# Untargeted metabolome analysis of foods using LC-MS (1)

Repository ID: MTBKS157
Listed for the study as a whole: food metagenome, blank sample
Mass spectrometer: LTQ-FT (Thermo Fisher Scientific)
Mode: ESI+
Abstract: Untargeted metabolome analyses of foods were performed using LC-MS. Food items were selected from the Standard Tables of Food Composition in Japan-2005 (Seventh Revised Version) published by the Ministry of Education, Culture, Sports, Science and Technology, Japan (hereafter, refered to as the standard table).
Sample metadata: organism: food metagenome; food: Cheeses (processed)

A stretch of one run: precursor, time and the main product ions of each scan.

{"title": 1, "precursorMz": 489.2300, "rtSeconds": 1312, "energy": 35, "moz": [244.0602, 246.1423, 260.1314, 328.8310, 357.2611, 375.2646, 471.3435, 472.2188], "y": [137, 90, 31, 46, 999, 34, 77, 35]}

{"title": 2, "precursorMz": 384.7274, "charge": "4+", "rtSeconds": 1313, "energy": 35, "moz": [227.1279, 341.5238, 348.4940, 370.7076, 373.7141, 375.4326, 376.3539, 432.0078, 456.3716, 464.3886, 468.9939, 469.9360, 501.0328, 507.3303], "y": [42, 62, 220, 36, 264, 46, 38, 999, 64, 429, 64, 332, 38, 484]}

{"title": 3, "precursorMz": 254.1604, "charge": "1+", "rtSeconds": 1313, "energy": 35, "moz": [194.1186, 195.0844, 196.1566, 212.1441, 220.2182, 237.1252, 238.1446], "y": [434, 999, 468, 34, 35, 337, 294]}

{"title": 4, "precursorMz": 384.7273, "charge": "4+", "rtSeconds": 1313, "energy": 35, "moz": [227.0619, 244.2247, 341.4716, 348.4174, 352.8417, 369.3066, 373.6767, 376.2194, 431.9435, 456.3999, 464.2698, 470.0551, 507.3451, 647.2205], "y": [42, 46, 110, 486, 42, 46, 472, 89, 999, 137, 386, 597, 921, 58]}

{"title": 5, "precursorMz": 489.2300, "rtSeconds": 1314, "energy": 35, "moz": [244.0922, 246.2143, 259.1813, 260.0605, 328.8564, 357.2339, 375.3738, 471.1587, 472.1683], "y": [111, 102, 36, 30, 55, 999, 43, 52, 59]}

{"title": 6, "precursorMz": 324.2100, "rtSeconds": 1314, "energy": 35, "moz": [268.1879], "y": [999]}

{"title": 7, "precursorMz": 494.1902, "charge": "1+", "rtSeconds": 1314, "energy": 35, "moz": [216.0581, 217.2037, 279.1599, 280.0865, 319.0279, 319.9294, 329.0103, 330.2073, 347.0319, 348.1671, 422.4263, 476.2217, 477.2432, 478.1387], "y": [254, 112, 355, 556, 128, 102, 70, 86, 292, 497, 44, 210, 999, 77]}

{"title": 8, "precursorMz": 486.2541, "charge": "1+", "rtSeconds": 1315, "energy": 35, "moz": [211.0497, 226.1010, 241.1267, 258.1292, 259.0796, 276.2280, 321.3835, 339.2786, 373.2228, 383.2859, 399.1523, 468.3075, 469.2875], "y": [83, 57, 145, 725, 467, 431, 68, 104, 999, 34, 70, 102, 50]}

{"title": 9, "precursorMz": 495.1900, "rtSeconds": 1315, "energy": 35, "moz": [216.0723, 217.1838, 270.8779, 279.0018, 280.0923, 320.2385, 330.0291, 331.0500, 347.2053, 348.2122, 416.2035, 460.2201, 477.2083, 478.2254], "y": [142, 175, 45, 439, 316, 59, 132, 57, 212, 423, 91, 71, 999, 85]}

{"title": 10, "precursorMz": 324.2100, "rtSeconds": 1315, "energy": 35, "moz": [268.1497, 306.2966], "y": [999, 31]}

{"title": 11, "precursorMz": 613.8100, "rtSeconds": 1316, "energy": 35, "moz": [257.2205, 482.3992, 536.8746, 541.4081, 578.4723], "y": [999, 610, 750, 420, 851]}

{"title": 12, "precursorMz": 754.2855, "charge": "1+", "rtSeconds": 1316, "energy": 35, "moz": [311.1206, 388.2915, 408.9538, 440.2808, 444.2676, 520.5177, 538.1829, 551.4041, 555.2863, 556.3471, 573.2665, 719.4391, 736.3685, 737.3400], "y": [84, 71, 53, 104, 161, 66, 181, 58, 146, 169, 999, 134, 198, 108]}

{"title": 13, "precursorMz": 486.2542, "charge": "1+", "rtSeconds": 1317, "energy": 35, "moz": [211.0676, 226.0959, 241.0605, 258.1065, 259.1766, 276.0883, 321.3090, 339.3003, 355.2046, 373.1972, 386.1894, 399.0122, 468.3998, 469.3785], "y": [111, 103, 198, 958, 562, 494, 65, 166, 34, 999, 35, 201, 180, 42]}

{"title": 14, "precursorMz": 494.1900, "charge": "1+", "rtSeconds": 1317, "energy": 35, "moz": [216.1487, 217.0776, 279.1228, 280.1479, 318.8475, 319.8188, 329.0684, 347.1094, 348.2453, 459.0193, 460.2694, 476.2286, 477.2397, 478.2401], "y": [352, 94, 841, 228, 241, 104, 137, 610, 256, 126, 93, 999, 851, 125]}

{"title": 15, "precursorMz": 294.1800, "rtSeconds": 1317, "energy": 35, "moz": [84.0211, 128.9609, 147.0396, 231.2125, 248.3146, 276.1373, 277.2281, 285.0586], "y": [47, 807, 41, 93, 55, 999, 805, 66]}

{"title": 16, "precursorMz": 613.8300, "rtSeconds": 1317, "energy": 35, "moz": [226.1604, 256.2027, 335.2108, 348.4014, 373.3475, 448.0056, 515.5711, 516.5151, 517.6971, 524.1769, 569.6473, 577.5423, 595.3528, 602.2418], "y": [547, 650, 551, 762, 485, 891, 624, 564, 722, 607, 434, 462, 999, 723]}

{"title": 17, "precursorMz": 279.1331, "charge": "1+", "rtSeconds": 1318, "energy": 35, "moz": [116.0024, 116.9937, 119.9324, 133.0149, 234.1284, 262.3060, 263.1759], "y": [47, 39, 53, 212, 34, 198, 999]}

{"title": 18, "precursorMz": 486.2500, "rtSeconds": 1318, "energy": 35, "moz": [210.9979, 213.2162, 226.0919, 241.0466, 258.1801, 259.2020, 276.1644, 321.2869, 339.1784, 356.2761, 373.3008, 399.0236, 468.3437, 469.2348], "y": [88, 49, 52, 189, 999, 717, 493, 76, 165, 42, 914, 139, 121, 81]}

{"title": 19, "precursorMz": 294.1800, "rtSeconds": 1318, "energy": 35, "moz": [128.9787, 147.1109, 231.0591, 249.1374, 259.1563, 276.1193, 277.2551, 285.0555, 289.0522], "y": [776, 55, 100, 39, 48, 999, 666, 137, 34]}

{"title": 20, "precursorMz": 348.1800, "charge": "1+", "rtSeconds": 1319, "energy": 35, "moz": [224.9477, 243.1180, 312.2523, 330.1119, 339.1040], "y": [80, 221, 413, 999, 38]}

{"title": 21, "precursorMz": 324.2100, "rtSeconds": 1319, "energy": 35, "moz": [268.2018, 317.2051], "y": [999, 50]}

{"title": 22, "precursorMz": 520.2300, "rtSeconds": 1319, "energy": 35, "moz": [197.1017, 216.2065, 225.1007, 226.1253, 258.9418, 260.3060, 277.0563, 278.2177, 355.1606, 373.2075, 417.1741, 484.0324, 490.1500, 502.1537], "y": [123, 281, 218, 224, 796, 374, 591, 735, 999, 449, 158, 154, 433, 889]}

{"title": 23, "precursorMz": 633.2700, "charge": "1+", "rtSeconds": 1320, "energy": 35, "moz": [356.3217, 357.2405, 451.1590, 452.1866, 469.0217, 470.1874, 485.4065, 487.1544, 488.2532, 519.4826, 598.4265, 615.2197, 616.2590, 617.4544], "y": [165, 250, 162, 220, 588, 715, 462, 693, 999, 230, 166, 293, 798, 175]}

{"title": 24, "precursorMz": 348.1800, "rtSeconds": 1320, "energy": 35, "moz": [215.1660, 225.2387, 243.0745, 312.2303, 330.2787, 338.8897], "y": [34, 51, 135, 302, 999, 43]}

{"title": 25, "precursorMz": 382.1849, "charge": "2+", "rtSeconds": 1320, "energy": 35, "moz": [148.0821, 201.1458, 228.9845, 294.6502, 359.3091, 364.1911, 373.2885, 406.1720, 485.4734, 535.3881, 536.5211, 598.6733, 616.3609, 617.1346], "y": [88, 282, 298, 67, 50, 75, 694, 81, 53, 999, 52, 55, 320, 76]}

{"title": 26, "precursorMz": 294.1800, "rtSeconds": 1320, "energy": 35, "moz": [100.8579, 129.0460, 130.1368, 147.0962, 231.1461, 249.2628, 249.9075, 258.0820, 276.0801, 277.1717, 285.6943], "y": [38, 755, 40, 48, 147, 112, 55, 40, 999, 514, 62]}

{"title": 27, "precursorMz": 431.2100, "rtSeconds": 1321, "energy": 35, "moz": [168.8477, 169.9032, 185.0691, 197.0501, 205.0870, 217.1122, 234.9665, 284.2132, 314.2016, 332.1369, 333.2630, 387.8416, 413.3267, 422.5080], "y": [58, 35, 76, 526, 77, 436, 146, 219, 51, 999, 40, 37, 951, 142]}

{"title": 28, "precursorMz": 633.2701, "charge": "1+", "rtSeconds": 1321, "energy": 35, "moz": [260.1788, 406.2324, 451.4413, 452.2844, 467.3294, 469.1167, 470.2183, 485.3793, 487.2233, 488.2630, 519.4595, 598.2397, 615.5773, 616.3973], "y": [166, 125, 192, 152, 117, 395, 623, 379, 657, 999, 157, 149, 382, 423]}

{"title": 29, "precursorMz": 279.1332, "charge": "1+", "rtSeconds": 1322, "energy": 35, "moz": [115.9806, 136.0488, 147.0511, 261.1600, 262.1594], "y": [366, 250, 34, 56, 999]}

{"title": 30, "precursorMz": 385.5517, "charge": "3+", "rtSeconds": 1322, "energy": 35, "moz": [337.1150, 348.4620, 370.6504, 373.8673, 431.9479, 447.6263, 456.3910, 456.9959, 464.2177, 469.9594, 505.0952, 507.3232, 509.5237, 513.6375], "y": [355, 322, 583, 472, 999, 193, 605, 325, 324, 449, 383, 505, 260, 303]}

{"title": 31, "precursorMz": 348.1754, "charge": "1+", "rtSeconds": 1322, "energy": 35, "moz": [225.0021, 243.0312, 312.2201, 330.0757], "y": [33, 232, 282, 999]}

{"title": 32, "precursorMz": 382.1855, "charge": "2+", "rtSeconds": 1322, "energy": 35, "moz": [148.0302, 201.1131, 229.1080, 294.7408, 312.0496, 339.9912, 364.1410, 369.5513, 373.2509, 406.3069, 517.1714, 535.3541, 599.5119, 616.2653], "y": [59, 266, 338, 35, 42, 44, 84, 43, 420, 52, 38, 999, 39, 390]}

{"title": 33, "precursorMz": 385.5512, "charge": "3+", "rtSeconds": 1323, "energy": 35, "moz": [337.3380, 348.4383, 370.6136, 373.7268, 374.3802, 431.9916, 447.5110, 456.5034, 469.9485, 496.0527, 505.0821, 507.3173, 509.4699, 513.0854], "y": [194, 231, 515, 324, 206, 463, 175, 999, 472, 148, 624, 256, 206, 212]}

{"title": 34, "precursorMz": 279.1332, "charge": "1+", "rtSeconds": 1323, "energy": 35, "moz": [115.9259, 135.9722, 146.9389, 233.9839, 262.0795], "y": [375, 213, 37, 34, 999]}

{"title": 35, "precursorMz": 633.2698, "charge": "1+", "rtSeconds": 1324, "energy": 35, "moz": [244.2922, 261.1109, 312.1728, 356.0547, 406.4261, 424.2730, 442.3116, 452.0848, 468.3605, 469.1333, 470.3221, 485.4284, 488.0768, 616.2214], "y": [122, 138, 117, 132, 183, 224, 198, 232, 173, 298, 469, 315, 999, 654]}

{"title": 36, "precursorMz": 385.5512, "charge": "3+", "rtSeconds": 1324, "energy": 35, "moz": [227.1385, 244.1819, 337.2507, 342.7283, 370.2577, 370.9173, 373.9372, 432.1078, 456.5679, 464.6220, 496.1117, 505.0145, 513.5691, 569.7675], "y": [115, 129, 336, 114, 122, 500, 214, 363, 999, 112, 117, 396, 187, 117]}

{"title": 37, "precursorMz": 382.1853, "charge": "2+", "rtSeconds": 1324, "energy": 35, "moz": [147.7776, 201.0540, 228.9558, 294.5914, 295.8159, 340.3587, 349.0002, 364.2190, 373.1604, 406.2441, 535.3460, 536.4683, 616.4496, 658.4542], "y": [63, 283, 332, 80, 74, 65, 129, 102, 618, 54, 999, 75, 643, 66]}

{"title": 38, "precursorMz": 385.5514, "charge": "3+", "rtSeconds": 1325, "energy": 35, "moz": [337.0293, 348.3242, 370.6728, 373.8658, 431.8423, 447.5647, 456.5428, 464.3177, 469.9627, 496.2090, 505.0462, 507.2049, 509.6457, 513.6539], "y": [293, 138, 481, 319, 409, 226, 999, 132, 272, 124, 533, 199, 305, 252]}

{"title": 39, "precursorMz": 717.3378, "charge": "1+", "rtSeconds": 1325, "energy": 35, "moz": [357.1328, 439.2008, 456.1916, 472.3018, 489.2458, 540.1605, 550.2793, 567.2651, 568.3035, 585.2398, 646.1154, 682.5549, 699.3183, 700.4140], "y": [135, 123, 122, 305, 446, 220, 114, 999, 380, 950, 174, 354, 411, 289]}

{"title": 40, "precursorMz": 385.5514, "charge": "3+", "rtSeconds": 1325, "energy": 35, "moz": [244.2316, 327.8254, 337.0828, 342.8292, 370.7199, 374.0334, 431.9929, 447.6311, 456.5469, 496.0129, 505.1220, 509.7307, 513.6100, 569.5663], "y": [127, 140, 416, 119, 590, 317, 156, 211, 999, 150, 494, 291, 248, 110]}

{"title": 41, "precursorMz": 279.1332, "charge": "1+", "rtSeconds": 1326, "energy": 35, "moz": [116.0154, 136.0591, 147.0544, 150.0099, 234.0975, 262.1481], "y": [338, 141, 70, 35, 51, 999]}

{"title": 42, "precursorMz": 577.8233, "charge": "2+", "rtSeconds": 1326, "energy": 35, "moz": [244.1819, 501.0411, 505.1237, 509.5635, 529.3780, 559.7471, 560.9750, 569.1679, 570.2111, 807.7369, 893.7764, 911.6070, 912.5936, 920.3471], "y": [45, 45, 47, 334, 90, 55, 101, 999, 49, 45, 101, 111, 62, 75]}

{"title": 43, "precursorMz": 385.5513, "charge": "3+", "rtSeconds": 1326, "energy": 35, "moz": [244.1638, 337.1129, 370.3147, 370.9357, 374.0292, 432.1185, 448.0558, 456.5363, 457.4247, 496.1161, 505.0403, 509.5728, 513.5824, 569.6572], "y": [149, 397, 115, 452, 209, 129, 159, 999, 133, 124, 463, 323, 283, 129]}

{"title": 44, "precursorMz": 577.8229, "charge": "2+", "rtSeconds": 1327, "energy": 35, "moz": [244.1461, 509.6311, 560.3764, 569.1100, 807.5845, 893.5878, 894.6269, 911.5749, 912.5928, 920.5346], "y": [69, 270, 51, 999, 30, 89, 50, 126, 57, 84]}

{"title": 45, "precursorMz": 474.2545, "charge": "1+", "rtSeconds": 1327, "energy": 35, "moz": [228.1062, 229.0402, 244.0132, 244.9414, 246.2033, 262.1674, 324.0668, 327.1602, 342.1357, 375.3196, 438.2610, 439.3096, 456.1807, 457.1742], "y": [76, 275, 63, 212, 845, 999, 201, 228, 736, 50, 91, 121, 924, 475]}

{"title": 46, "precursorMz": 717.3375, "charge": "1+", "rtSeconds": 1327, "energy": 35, "moz": [357.1566, 375.4366, 376.2252, 455.1654, 471.9578, 489.3695, 567.3107, 568.2596, 585.3986, 665.2411, 681.4188, 682.4138, 699.1718, 700.3804], "y": [83, 79, 173, 103, 253, 340, 999, 395, 909, 110, 87, 263, 348, 455]}

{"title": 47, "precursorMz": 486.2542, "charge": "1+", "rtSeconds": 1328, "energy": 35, "moz": [211.0394, 241.1745, 258.0841, 259.0881, 260.0667, 276.1025, 277.2474, 339.1753, 356.1269, 373.2223, 374.2396, 468.4209, 469.3819, 478.0941], "y": [93, 225, 889, 979, 255, 548, 165, 160, 115, 999, 626, 146, 305, 116]}

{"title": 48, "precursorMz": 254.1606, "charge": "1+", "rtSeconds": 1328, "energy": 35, "moz": [194.0600, 195.0624, 212.1500, 220.1601, 237.1548], "y": [595, 999, 47, 47, 474]}

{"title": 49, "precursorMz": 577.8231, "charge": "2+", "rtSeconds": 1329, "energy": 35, "moz": [244.2056, 447.5165, 504.9132, 509.5851, 560.2885, 568.9256, 569.5467, 677.4664, 893.6201, 894.5349, 911.6487, 912.5884, 920.5852, 921.6125], "y": [84, 50, 52, 320, 64, 999, 368, 48, 132, 66, 141, 71, 151, 42]}

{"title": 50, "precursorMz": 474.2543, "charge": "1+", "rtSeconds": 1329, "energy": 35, "moz": [203.0630, 228.0860, 229.1055, 245.1627, 246.2160, 262.1978, 324.1294, 327.3102, 342.1321, 428.7372, 438.0151, 439.1564, 456.2679, 457.1338], "y": [54, 158, 277, 289, 953, 759, 341, 244, 533, 51, 56, 141, 999, 330]}

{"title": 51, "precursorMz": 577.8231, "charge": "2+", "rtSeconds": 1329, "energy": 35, "moz": [235.2007, 244.1357, 330.2869, 495.9523, 509.5486, 560.8770, 568.8726, 569.6129, 807.5239, 893.5618, 894.5834, 911.5522, 912.7187, 920.6371], "y": [78, 94, 40, 42, 399, 86, 999, 873, 45, 148, 101, 255, 82, 118]}

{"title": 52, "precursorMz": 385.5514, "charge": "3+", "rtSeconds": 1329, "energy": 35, "moz": [244.1892, 337.0002, 342.6835, 370.7168, 374.1161, 379.9889, 447.3333, 448.0580, 456.5532, 457.5014, 505.0480, 509.6129, 513.3375, 514.1006], "y": [184, 328, 146, 674, 225, 206, 147, 120, 999, 104, 506, 251, 191, 208]}

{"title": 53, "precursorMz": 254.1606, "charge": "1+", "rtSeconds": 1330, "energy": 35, "moz": [194.0963, 195.0626, 212.1395, 220.1092, 237.1220], "y": [623, 999, 42, 47, 497]}

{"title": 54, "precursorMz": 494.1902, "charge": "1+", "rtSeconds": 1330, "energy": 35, "moz": [147.9870, 216.0929, 279.0498, 318.7936, 329.1046, 330.0559, 347.1379, 380.0975, 421.8556, 433.1992, 459.1003, 476.2510, 477.2195], "y": [31, 232, 618, 174, 132, 69, 560, 39, 66, 36, 70, 999, 166]}

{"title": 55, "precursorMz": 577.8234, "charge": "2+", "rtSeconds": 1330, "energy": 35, "moz": [235.1440, 244.1792, 505.0623, 509.3762, 510.0010, 560.6186, 569.1393, 570.0794, 893.5767, 894.7114, 911.6075, 912.6954, 920.6353, 921.7288], "y": [51, 52, 41, 154, 124, 43, 999, 104, 97, 61, 97, 43, 109, 36]}

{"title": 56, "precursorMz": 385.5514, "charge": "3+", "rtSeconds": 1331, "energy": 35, "moz": [244.1694, 337.1000, 370.8755, 374.1126, 379.8981, 447.5612, 456.5515, 457.4856, 496.0463, 504.8602, 505.5301, 509.4349, 510.0833, 513.3201], "y": [168, 381, 487, 173, 190, 158, 999, 118, 115, 247, 219, 172, 111, 125]}

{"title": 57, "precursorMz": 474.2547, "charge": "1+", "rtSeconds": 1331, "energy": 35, "moz": [228.1299, 229.0960, 244.0596, 245.0060, 246.1547, 262.1687, 324.0656, 327.2758, 342.0778, 438.1509, 439.1811, 456.1651, 457.2917, 465.1948], "y": [63, 279, 70, 139, 999, 662, 229, 112, 726, 70, 107, 862, 355, 61]}

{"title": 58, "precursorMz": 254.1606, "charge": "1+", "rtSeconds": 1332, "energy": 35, "moz": [194.1533, 195.1028, 212.1682, 220.0517, 237.1326], "y": [685, 999, 51, 46, 484]}

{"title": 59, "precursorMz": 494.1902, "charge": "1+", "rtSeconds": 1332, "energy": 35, "moz": [199.0704, 216.0743, 279.1578, 318.8485, 329.0971, 330.1268, 347.1506, 380.1098, 458.4307, 459.2308, 476.2427, 477.1857], "y": [37, 284, 635, 191, 87, 32, 517, 39, 40, 88, 999, 131]}

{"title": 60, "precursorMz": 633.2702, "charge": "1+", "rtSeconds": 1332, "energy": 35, "moz": [243.0919, 245.0801, 260.1363, 356.0651, 374.2252, 423.1189, 441.0823, 451.2051, 459.2871, 469.2167, 487.1680, 597.3328, 615.3492, 616.2189], "y": [102, 37, 135, 158, 182, 110, 121, 114, 74, 807, 999, 142, 570, 34]}

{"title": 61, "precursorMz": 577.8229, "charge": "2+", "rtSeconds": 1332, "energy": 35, "moz": [244.1046, 509.6214, 560.6181, 569.1200, 569.9879, 893.5414, 894.6221, 911.5505, 912.7212, 920.5503, 921.6778], "y": [52, 257, 37, 999, 107, 98, 52, 120, 79, 70, 37]}

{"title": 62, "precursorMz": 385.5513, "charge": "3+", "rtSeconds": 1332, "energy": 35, "moz": [244.1598, 327.7915, 337.2162, 342.7612, 370.7744, 374.0592, 379.8731, 447.5251, 456.5394, 457.4359, 505.0707, 509.5815, 513.5864, 569.6077], "y": [172, 142, 457, 162, 662, 274, 242, 252, 999, 147, 560, 268, 270, 137]}

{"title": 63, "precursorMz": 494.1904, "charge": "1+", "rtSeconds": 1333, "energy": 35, "moz": [198.9757, 216.0971, 270.8643, 279.0715, 318.7555, 329.1445, 330.0962, 347.1343, 362.2163, 379.9411, 421.9204, 459.3208, 476.2113, 477.1819], "y": [31, 385, 46, 839, 226, 163, 50, 703, 44, 35, 39, 153, 999, 219]}

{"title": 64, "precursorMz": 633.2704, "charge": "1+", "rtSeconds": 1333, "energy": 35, "moz": [227.1305, 243.0964, 260.2163, 356.0403, 374.1320, 423.1451, 441.0817, 451.1669, 459.1779, 469.1604, 486.5718, 487.2549, 597.2104, 615.2092], "y": [45, 83, 174, 91, 118, 96, 170, 236, 84, 759, 105, 999, 164, 662]}

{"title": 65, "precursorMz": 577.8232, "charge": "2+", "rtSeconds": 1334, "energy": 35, "moz": [244.1235, 505.0397, 509.6877, 569.2043, 570.2376, 893.6064, 894.6299, 911.6464, 912.6556, 920.5610, 921.6723], "y": [52, 34, 271, 999, 148, 75, 42, 101, 56, 74, 31]}

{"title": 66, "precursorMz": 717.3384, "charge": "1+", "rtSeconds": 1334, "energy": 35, "moz": [243.9507, 340.1651, 376.3265, 438.2067, 471.9461, 489.2264, 540.2735, 550.0948, 567.3080, 568.1288, 585.3779, 682.4012, 699.3752, 700.3996], "y": [85, 82, 83, 112, 110, 453, 100, 85, 676, 209, 999, 192, 260, 331]}

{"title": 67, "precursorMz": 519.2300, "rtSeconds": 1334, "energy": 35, "moz": [148.1330, 223.0206, 225.0407, 241.1474, 259.1640, 277.1348, 318.3577, 354.0818, 372.1791, 390.3188, 473.3814, 483.1557, 501.2354, 510.0590], "y": [40, 77, 443, 93, 982, 524, 36, 999, 477, 40, 39, 168, 548, 82]}

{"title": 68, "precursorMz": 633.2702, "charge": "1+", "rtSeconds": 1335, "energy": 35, "moz": [243.1799, 260.2290, 356.1635, 371.1187, 374.1075, 423.2347, 441.0717, 451.0337, 459.2592, 469.1912, 487.2537, 597.1494, 615.2916, 616.1271], "y": [56, 98, 240, 52, 166, 202, 233, 298, 205, 908, 999, 207, 601, 51]}

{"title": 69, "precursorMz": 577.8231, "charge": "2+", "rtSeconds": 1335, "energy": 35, "moz": [235.1193, 244.1265, 505.0840, 509.6063, 560.5035, 568.9053, 569.6003, 570.5672, 893.6844, 894.6826, 911.6205, 912.6589, 920.5684, 921.6167], "y": [51, 125, 61, 388, 85, 904, 999, 55, 142, 80, 226, 118, 110, 70]}

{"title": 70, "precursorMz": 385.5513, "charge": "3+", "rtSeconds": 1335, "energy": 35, "moz": [244.1389, 337.2083, 342.6927, 370.8008, 374.2315, 379.9463, 447.6726, 456.5989, 457.5113, 496.1296, 504.8651, 505.5526, 509.5962, 513.7325], "y": [161, 446, 117, 545, 228, 320, 191, 999, 155, 117, 257, 261, 220, 221]}

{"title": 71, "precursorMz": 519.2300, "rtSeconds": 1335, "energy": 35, "moz": [147.8608, 225.0099, 241.0322, 243.0163, 259.1317, 277.1006, 354.0729, 372.0895, 399.1366, 402.2686, 465.4656, 483.2288, 499.8135, 501.1705], "y": [59, 344, 181, 40, 816, 613, 999, 490, 40, 50, 45, 261, 86, 631]}

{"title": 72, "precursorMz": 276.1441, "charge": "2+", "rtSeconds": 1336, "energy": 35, "moz": [200.1269, 267.1322], "y": [41, 999]}

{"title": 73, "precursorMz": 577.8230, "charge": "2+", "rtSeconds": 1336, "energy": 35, "moz": [235.2465, 244.1534, 505.0729, 509.5336, 510.4815, 560.5512, 568.9083, 569.6151, 893.5983, 894.6985, 911.6253, 912.6357, 920.5469, 921.6561], "y": [51, 92, 44, 424, 67, 68, 999, 981, 133, 78, 172, 95, 124, 57]}

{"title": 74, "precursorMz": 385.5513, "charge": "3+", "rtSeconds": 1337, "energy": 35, "moz": [244.1309, 337.2137, 370.5586, 371.1625, 374.2061, 379.9010, 447.5948, 456.5914, 457.4974, 496.1879, 505.0841, 509.6017, 513.3978, 514.0971], "y": [159, 463, 409, 313, 251, 430, 196, 999, 158, 157, 558, 253, 149, 195]}

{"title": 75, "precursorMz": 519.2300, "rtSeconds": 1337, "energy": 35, "moz": [148.1464, 225.0249, 241.0954, 243.0881, 259.1279, 277.0898, 278.2139, 354.0699, 372.0385, 403.1866, 483.1771, 498.4686, 501.1763, 501.7913], "y": [86, 242, 71, 162, 674, 999, 140, 943, 231, 107, 204, 171, 789, 72]}

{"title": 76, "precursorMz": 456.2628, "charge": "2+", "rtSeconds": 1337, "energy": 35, "moz": [235.0535, 388.0287, 438.6686, 439.4728, 447.5590, 448.4657, 564.5108, 677.5092, 774.5742, 775.4970], "y": [32, 156, 88, 36, 999, 33, 35, 51, 107, 32]}

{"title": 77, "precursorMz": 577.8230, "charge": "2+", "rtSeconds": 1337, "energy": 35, "moz": [244.1084, 509.8511, 510.5955, 569.6136, 570.4734, 894.6392, 911.5938, 912.5837, 913.6526, 921.5850], "y": [49, 173, 67, 999, 82, 72, 32, 104, 38, 67]}

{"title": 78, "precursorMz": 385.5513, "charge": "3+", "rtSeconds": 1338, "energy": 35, "moz": [244.1625, 327.8192, 337.1737, 370.8586, 374.2812, 379.9425, 447.5850, 456.6312, 457.4855, 496.1294, 505.1443, 509.6508, 513.6301, 569.6944], "y": [150, 122, 416, 622, 238, 351, 149, 999, 143, 116, 481, 248, 203, 110]}

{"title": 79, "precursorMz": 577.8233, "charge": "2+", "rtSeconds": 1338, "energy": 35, "moz": [244.1841, 509.9811, 561.0049, 569.5750, 570.6104, 894.6302, 911.6585, 912.5862, 913.6542, 921.6257], "y": [50, 253, 37, 999, 56, 67, 31, 120, 35, 69]}

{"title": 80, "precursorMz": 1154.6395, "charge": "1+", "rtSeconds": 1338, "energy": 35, "moz": [677.5591, 679.4758, 774.4951, 807.5812, 893.5535, 911.5883, 920.5670, 1017.5911, 1119.6085, 1136.7261, 1137.6414], "y": [70, 61, 57, 119, 165, 154, 109, 111, 35, 999, 68]}

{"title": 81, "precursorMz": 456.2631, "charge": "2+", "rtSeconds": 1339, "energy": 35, "moz": [235.2334, 379.0150, 388.0260, 400.7634, 434.4035, 438.6183, 439.5158, 442.4085, 447.3526, 448.0819, 564.5948, 677.5699, 774.5605, 775.6096], "y": [121, 58, 253, 35, 31, 135, 42, 55, 999, 615, 80, 132, 176, 118]}

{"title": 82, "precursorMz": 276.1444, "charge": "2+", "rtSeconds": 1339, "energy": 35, "moz": [200.1013, 267.1680, 357.7488], "y": [50, 999, 37]}

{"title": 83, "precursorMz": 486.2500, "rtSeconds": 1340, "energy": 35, "moz": [211.0661, 226.1552, 241.0303, 258.0938, 259.1266, 276.1019, 321.3227, 339.2645, 373.2743, 398.9865, 468.3112, 469.2848, 476.9535], "y": [64, 103, 206, 794, 518, 389, 44, 147, 999, 246, 147, 66, 62]}

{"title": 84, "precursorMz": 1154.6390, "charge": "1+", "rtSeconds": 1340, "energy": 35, "moz": [677.4568, 679.4110, 774.5206, 807.4565, 893.6115, 911.5126, 920.5591, 1017.7570, 1136.7452], "y": [83, 43, 83, 74, 170, 138, 120, 80, 999]}

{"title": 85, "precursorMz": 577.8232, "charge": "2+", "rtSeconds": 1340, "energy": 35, "moz": [244.0707, 505.4661, 509.8438, 510.5499, 561.0639, 569.4369, 570.0541, 894.5781, 911.6562, 912.6111, 913.7388, 920.6420, 921.6328, 922.6876], "y": [89, 40, 256, 95, 44, 999, 461, 84, 43, 166, 39, 38, 101, 39]}

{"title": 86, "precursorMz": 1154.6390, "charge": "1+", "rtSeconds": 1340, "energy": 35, "moz": [677.5649, 679.3809, 774.5981, 807.4827, 893.5839, 894.7439, 911.5936, 912.6969, 920.5992, 1017.6222, 1018.5677, 1119.7404, 1136.7609, 1137.6924], "y": [65, 78, 49, 85, 186, 82, 158, 48, 137, 51, 52, 41, 999, 680]}

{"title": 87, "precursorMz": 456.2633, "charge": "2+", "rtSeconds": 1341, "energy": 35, "moz": [235.1895, 387.8863, 433.8285, 438.6869, 439.4390, 442.6712, 447.3854, 448.0417, 677.5008, 678.5495, 774.5398, 775.5510], "y": [56, 180, 36, 141, 57, 34, 999, 458, 76, 38, 165, 51]}

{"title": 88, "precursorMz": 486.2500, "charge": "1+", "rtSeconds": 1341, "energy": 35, "moz": [211.1042, 226.1228, 241.1252, 258.1138, 259.0953, 276.0531, 321.2463, 339.2782, 373.2120, 398.9518, 399.9268, 468.2198, 469.3221, 477.2245], "y": [97, 44, 136, 793, 539, 358, 71, 108, 999, 281, 38, 147, 68, 76]}

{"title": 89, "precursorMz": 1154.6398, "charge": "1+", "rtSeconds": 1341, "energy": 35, "moz": [677.5114, 679.4234, 807.6118, 893.6439, 911.6799, 920.7040, 1017.6150, 1119.8507, 1136.7092, 1137.6040], "y": [43, 36, 70, 143, 145, 132, 58, 35, 999, 44]}

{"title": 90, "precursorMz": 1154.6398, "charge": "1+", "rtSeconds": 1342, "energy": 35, "moz": [677.4476, 679.4906, 807.5410, 808.4714, 893.5865, 894.5663, 911.5901, 912.6055, 920.5834, 921.5798, 1017.6927, 1018.7233, 1136.6737, 1137.7253], "y": [33, 57, 73, 41, 146, 76, 158, 56, 139, 99, 61, 37, 999, 811]}

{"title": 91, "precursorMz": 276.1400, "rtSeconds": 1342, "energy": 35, "moz": [200.0959, 267.1917], "y": [36, 999]}
